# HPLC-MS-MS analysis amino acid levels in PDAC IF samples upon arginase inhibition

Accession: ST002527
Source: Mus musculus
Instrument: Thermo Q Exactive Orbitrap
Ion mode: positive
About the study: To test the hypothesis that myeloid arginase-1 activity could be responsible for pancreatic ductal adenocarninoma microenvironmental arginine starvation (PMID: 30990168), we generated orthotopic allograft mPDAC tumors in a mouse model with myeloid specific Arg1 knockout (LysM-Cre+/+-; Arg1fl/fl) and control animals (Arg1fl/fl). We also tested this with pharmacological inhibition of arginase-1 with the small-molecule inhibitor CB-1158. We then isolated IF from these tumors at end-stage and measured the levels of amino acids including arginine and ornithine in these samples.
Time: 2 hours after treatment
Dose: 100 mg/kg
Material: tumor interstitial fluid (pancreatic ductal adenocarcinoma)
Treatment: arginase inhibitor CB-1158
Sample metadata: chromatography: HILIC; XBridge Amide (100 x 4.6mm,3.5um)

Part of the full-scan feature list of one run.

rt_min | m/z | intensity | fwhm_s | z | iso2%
7.23 | 170.1284 | 2.3e5 | 18 | - | -
7.23 | 170.0810 | 1.6e5 | 14 | - | -
7.23 | 350.1844 | 1.5e5 | 8 | - | -
7.23 | 271.0962 | 1.3e5 | 10 | - | -
7.23 | 84.0807 | 1.2e5 | 90 | - | -
7.23 | 139.1634 | 1.2e5 | 7 | - | -
7.23 | 136.0756 | 9.1e4 | 14 | - | -
7.23 | 84.0443 | 7.0e4 | 53 | - | -
7.23 | 436.2528 | 6.4e4 | 32 | - | -
7.23 | 139.9144 | 5.7e4 | 20 | - | -
7.23 | 166.0065 | 5.7e4 | 10 | - | -
7.23 | 337.1416 | 5.7e4 | 20 | - | -
7.23 | 363.1474 | 5.5e4 | 11 | - | -
7.23 | 125.1071 | 4.5e4 | 32 | - | -
7.25 | 292.1321 | 1.9e5 | 11 | - | -
7.25 | 408.1771 | 1.2e5 | 11 | - | -
7.25 | 491.7611 | 8.2e4 | 8 | - | -
7.25 | 138.3573 | 8.1e4 | 16 | - | -
7.25 | 132.8114 | 7.6e4 | 10 | - | -
7.25 | 139.8859 | 7.6e4 | 16 | - | -
7.25 | 255.1185 | 4.2e4 | 10 | - | -
7.28 | 339.1321 | 7.8e5 | 8 | 1 | -
7.28 | 166.9505 | 4.6e5 | 33 | - | -
7.28 | 317.2175 | 4.2e5 | 10 | - | -
7.28 | 305.1619 | 3.4e5 | 8 | - | -
7.28 | 139.1790 | 2.6e5 | 20 | - | -
7.28 | 259.1648 | 2.6e5 | 10 | - | -
7.28 | 418.2047 | 2.2e5 | 10 | - | -
7.28 | 139.0991 | 2.1e5 | 8 | - | -
7.28 | 332.1460 | 1.9e5 | 8 | - | -
7.28 | 339.1628 | 1.8e5 | 8 | - | -
7.28 | 139.0594 | 1.7e5 | 8 | - | -
7.28 | 410.7171 | 1.5e5 | 13 | - | -
7.28 | 412.1397 | 1.4e5 | 17 | - | -
7.28 | 245.0157 | 1.3e5 | 7 | - | -
7.28 | 432.7300 | 1.2e5 | 17 | - | -
7.28 | 239.0078 | 1.0e5 | 7 | - | -
7.28 | 160.0966 | 9.5e4 | 14 | - | -
7.28 | 259.1049 | 9.4e4 | 8 | - | -
7.28 | 157.0966 | 4.7e4 | 18 | - | -
7.28 | 156.1129 | 4.2e4 | 20 | - | -
7.28 | 180.1012 | 4.0e4 | 11 | - | -
7.30 | 135.0026 | 8.6e5 | 14 | - | -
7.30 | 146.1173 | 4.2e5 | 10 | - | -
7.30 | 223.0338 | 2.8e5 | 8 | - | -
7.30 | 318.1903 | 2.5e5 | 10 | - | -
7.30 | 139.1363 | 2.0e5 | 10 | - | -
7.30 | 260.9896 | 1.7e5 | 8 | - | -
7.30 | 127.0156 | 1.1e5 | 7 | - | -
7.30 | 69.0447 | 9.9e4 | 176 | - | -
7.30 | 217.1179 | 9.2e4 | 8 | - | -
7.30 | 200.1642 | 8.8e4 | 64 | - | -
7.30 | 98.9840 | 8.1e4 | 8 | - | -
7.30 | 132.0899 | 7.7e4 | 7 | - | -
7.30 | 276.9633 | 7.5e4 | 7 | - | -
7.30 | 376.9683 | 6.7e4 | 6 | - | -
7.30 | 257.0739 | 6.6e4 | 10 | - | -
7.30 | 170.1172 | 5.8e4 | 45 | - | -
7.30 | 140.0104 | 5.8e4 | 8 | - | -
7.30 | 130.1419 | 4.5e4 | 20 | - | -
7.30 | 120.0556 | 4.3e4 | 10 | - | -
7.32 | 301.1516 | 3.8e5 | 11 | - | -
7.32 | 319.0101 | 3.7e5 | 23 | - | -
7.32 | 100.0755 | 1.9e5 | 35 | - | -
7.32 | 279.1333 | 1.3e5 | 8 | - | -
7.32 | 75.0569 | 1.2e5 | 50 | - | -
7.32 | 172.1191 | 8.8e4 | 23 | - | -
7.32 | 132.0599 | 7.0e4 | 13 | - | -
7.32 | 380.2067 | 6.0e4 | 10 | - | -
7.32 | 321.0081 | 5.4e4 | 7 | - | -
7.32 | 60.7737 | 4.7e4 | 13 | - | -
7.35 | 230.1382 | 6.5e5 | 7 | 1 | -
7.35 | 287.0625 | 6.1e5 | 18 | 1 | -
7.35 | 487.1774 | 4.7e5 | 6 | 1 | -
7.35 | 104.0704 | 3.5e5 | 37 | - | -
7.35 | 175.0013 | 2.7e5 | 6 | - | -
7.35 | 88.0756 | 2.7e5 | 160 | - | -
7.35 | 307.1215 | 2.4e5 | 13 | - | -
7.35 | 485.1896 | 2.1e5 | 11 | - | -
7.35 | 276.1008 | 1.9e5 | 7 | - | -
7.35 | 470.3689 | 1.7e5 | 10 | - | -
7.35 | 331.9879 | 1.6e5 | 11 | 3 | -
7.35 | 346.3305 | 1.4e5 | 30 | - | -
7.35 | 187.0363 | 1.3e5 | 24 | - | -
7.35 | 219.1357 | 1.0e5 | 7 | - | -
7.35 | 238.0932 | 8.0e4 | 8 | - | -
7.35 | 127.1229 | 6.6e4 | 32 | - | -
7.35 | 143.0813 | 6.2e4 | 28 | - | -
7.35 | 172.1328 | 6.1e4 | 17 | - | -
7.35 | 469.7479 | 5.9e4 | 10 | - | -
7.35 | 139.0947 | 4.8e4 | 17 | - | -
7.35 | 183.1123 | 4.7e4 | 20 | - | -
7.35 | 322.0715 | 4.7e4 | 14 | - | -
7.35 | 99.0915 | 4.4e4 | 7 | - | -
7.37 | 129.1384 | 7.2e5 | 24 | - | -
7.37 | 204.2259 | 5.9e5 | 17 | - | -
7.37 | 148.0965 | 3.1e5 | 13 | - | -
7.37 | 273.0478 | 2.8e5 | 13 | - | -
7.37 | 139.1279 | 2.6e5 | 23 | - | -
7.37 | 89.1072 | 2.2e5 | 16 | - | -
7.37 | 340.1018 | 2.0e5 | 8 | - | -
7.37 | 154.2153 | 9.6e4 | 16 | - | -
7.37 | 260.1249 | 7.6e4 | 16 | - | -
7.37 | 256.0947 | 6.4e4 | 17 | - | -
7.37 | 145.1223 | 5.2e4 | 11 | - | -
7.37 | 184.1805 | 5.0e4 | 34 | - | -
7.39 | 139.1234 | 8.3e5 | 23 | - | -
7.39 | 74.0600 | 4.6e5 | 117 | - | -
7.39 | 158.1648 | 3.7e5 | 23 | - | -
7.39 | 187.0572 | 1.3e5 | 10 | - | -
7.39 | 182.1023 | 8.6e4 | 10 | - | -
7.39 | 204.2199 | 8.1e4 | 25 | - | -
7.39 | 147.1618 | 6.8e4 | 11 | - | -
7.42 | 246.1332 | 4.3e5 | 10 | 1 | -
7.42 | 137.1123 | 2.7e5 | 20 | - | -
7.42 | 91.1131 | 1.9e5 | 26 | - | -
7.42 | 419.1570 | 1.6e5 | 14 | - | -
7.42 | 203.0314 | 1.5e5 | 10 | - | -
7.42 | 172.0964 | 1.1e5 | 16 | - | -
7.42 | 132.1591 | 1.0e5 | 10 | - | -
7.42 | 91.0519 | 9.5e4 | 36 | - | -
7.42 | 324.0585 | 8.2e4 | 10 | - | -
7.42 | 368.1808 | 7.9e4 | 17 | - | -
7.42 | 147.1125 | 6.5e4 | 17 | - | -
7.42 | 80.0493 | 6.4e4 | 41 | - | -
7.42 | 165.1346 | 6.4e4 | 18 | - | -
7.42 | 109.0759 | 6.3e4 | 84 | - | -
7.42 | 297.1076 | 5.9e4 | 7 | - | -
7.42 | 142.1222 | 5.6e4 | 8 | - | -
7.42 | 130.0972 | 5.1e4 | 7 | - | -
7.44 | 138.1217 | 6.0e5 | 13 | - | -
7.44 | 147.1683 | 4.6e5 | 21 | - | -
7.44 | 276.1800 | 3.4e5 | 11 | 1 | -
7.44 | 91.1067 | 2.4e5 | 23 | - | -
7.44 | 278.1132 | 1.7e5 | 10 | - | -
7.44 | 132.0845 | 1.6e5 | 6 | - | -
7.44 | 473.2631 | 1.4e5 | 11 | - | -
7.44 | 237.0865 | 1.3e5 | 9 | - | -
7.44 | 274.1645 | 1.2e5 | 10 | - | -
7.44 | 132.1176 | 1.1e5 | 4 | - | -
7.44 | 74.0866 | 9.7e4 | 10 | - | -
7.44 | 341.0660 | 9.1e4 | 21 | - | -
7.44 | 262.1356 | 7.9e4 | 20 | - | -
7.44 | 441.1384 | 7.0e4 | 8 | - | -
7.44 | 105.0658 | 3.7e4 | 6 | - | -
7.47 | 199.0566 | 8.2e5 | 7 | - | -
7.47 | 183.0827 | 6.4e5 | 10 | - | -
7.47 | 215.2226 | 6.0e5 | 23 | - | -
7.47 | 211.2729 | 5.6e5 | 18 | - | -
7.47 | 192.0393 | 4.5e5 | 9 | - | -
7.47 | 214.9477 | 3.5e5 | 9 | - | -
7.47 | 176.0655 | 3.3e5 | 10 | - | -
7.47 | 221.0917 | 3.3e5 | 11 | - | -
7.47 | 138.1052 | 3.1e5 | 11 | - | -
7.47 | 260.0527 | 2.9e5 | 10 | - | -
7.47 | 215.0304 | 2.7e5 | 9 | - | -
7.47 | 244.0790 | 2.3e5 | 11 | - | -
7.47 | 225.0715 | 2.1e5 | 34 | - | -
7.47 | 188.1754 | 1.6e5 | 18 | - | -
7.47 | 158.0122 | 1.3e5 | 34 | - | -
7.47 | 190.1545 | 1.3e5 | 13 | - | -
7.47 | 300.0952 | 9.8e4 | 13 | - | -
7.47 | 222.0965 | 9.4e4 | 13 | - | -
7.47 | 223.2727 | 7.2e4 | 21 | - | -
7.47 | 167.0125 | 6.8e4 | 20 | - | -
7.47 | 116.8908 | 6.7e4 | 11 | - | -
7.47 | 293.0777 | 5.5e4 | 7 | - | -
7.47 | 168.1229 | 5.2e4 | 7 | - | -
7.47 | 225.1886 | 5.1e4 | 30 | - | -
7.47 | 131.0894 | 5.0e4 | 11 | - | -
7.47 | 319.0891 | 4.7e4 | 7 | - | -
7.47 | 166.0544 | 4.2e4 | 14 | - | -
7.49 | 198.9738 | 2.5e5 | 10 | - | -
7.49 | 230.9216 | 1.9e5 | 9 | - | -
7.49 | 208.0135 | 1.9e5 | 10 | - | -
7.49 | 155.0102 | 1.9e5 | 10 | - | -
7.49 | 201.0260 | 1.5e5 | 29 | - | -
7.49 | 192.1015 | 1.5e5 | 9 | - | -
7.49 | 112.1120 | 1.5e5 | 21 | - | -
7.49 | 210.2665 | 9.5e4 | 16 | - | -
7.49 | 303.2020 | 7.3e4 | 7 | - | -
7.49 | 168.9487 | 6.9e4 | 23 | - | -
7.49 | 198.0525 | 5.3e4 | 17 | - | -
7.49 | 246.0956 | 5.2e4 | 14 | - | -
7.49 | 325.0179 | 5.0e4 | 18 | - | -
7.49 | 363.0477 | 4.8e4 | 16 | - | -
7.49 | 245.0421 | 4.8e4 | 18 | - | -
7.49 | 272.9064 | 4.6e4 | 7 | - | -
7.49 | 172.1522 | 4.6e4 | 16 | - | -
7.49 | 227.0693 | 4.4e4 | 8 | - | -
7.51 | 90.9765 | 7.6e4 | 23 | - | -
7.51 | 203.1832 | 6.5e4 | 23 | - | -
7.54 | 245.2331 | 7.5e5 | 21 | 1 | -
7.54 | 115.0865 | 5.0e5 | 20 | - | -
7.54 | 398.1631 | 2.0e5 | 8 | - | -
7.54 | 295.0662 | 1.7e5 | 11 | - | -
7.54 | 183.1580 | 1.5e5 | 10 | - | -
7.54 | 200.9963 | 1.5e5 | 33 | - | -
7.54 | 122.9243 | 1.4e5 | 17 | - | -
7.54 | 218.0332 | 1.4e5 | 30 | - | -
